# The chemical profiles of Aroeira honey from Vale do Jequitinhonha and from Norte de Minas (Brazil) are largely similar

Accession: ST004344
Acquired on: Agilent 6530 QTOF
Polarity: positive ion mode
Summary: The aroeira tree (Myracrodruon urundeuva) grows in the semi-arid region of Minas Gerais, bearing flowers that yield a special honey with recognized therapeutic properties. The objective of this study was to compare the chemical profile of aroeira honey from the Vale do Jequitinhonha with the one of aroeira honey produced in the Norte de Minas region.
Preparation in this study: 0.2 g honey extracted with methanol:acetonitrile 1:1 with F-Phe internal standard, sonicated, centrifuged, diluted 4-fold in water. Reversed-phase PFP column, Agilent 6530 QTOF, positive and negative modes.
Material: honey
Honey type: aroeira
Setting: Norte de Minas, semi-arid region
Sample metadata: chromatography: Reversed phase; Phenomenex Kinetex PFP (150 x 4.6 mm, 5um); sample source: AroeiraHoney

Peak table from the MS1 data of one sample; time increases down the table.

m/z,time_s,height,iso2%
532.147,174,1.8e3,-
358.139,174,1.7e3,-
311.139,174,1.6e3,-
575.105,174,1.4e3,-
401.087,174,4.2e3,-
293.046,174,3.2e3,-
287.075,174,2.0e3,-
217.002,174,1.8e3,-
289.568,174,1.7e3,-
140.963,174,1.5e3,-
324.090,174,1.4e3,-
220.050,174,1.3e3,-
511.158,174,1.3e3,-
562.154,174,1.1e3,-
201.007,175,4.3e3,-
143.020,175,4.1e3,-
245.060,175,3.0e3,-
152.986,175,3.0e3,-
380.156,175,2.7e3,-
433.020,175,2.5e3,-
152.025,175,2.0e3,-
289.572,175,1.9e3,-
137.017,175,1.8e3,-
253.071,175,1.4e3,-
252.954,175,1.3e3,-
217.029,175,1.2e3,-
293.002,175,1.2e3,-
439.137,175,1.1e3,-
208.042,175,4.0e3,-
332.969,175,2.4e3,-
333.080,175,2.4e3,-
110.013,175,1.6e3,-
212.055,175,1.3e3,-
168.067,175,1.2e3,-
311.058,175,1.2e3,-
348.099,176,3.5e3,-
347.149,176,1.7e3,-
274.090,176,1.6e3,-
354.104,176,1.3e3,-
319.150,176,1.2e3,-
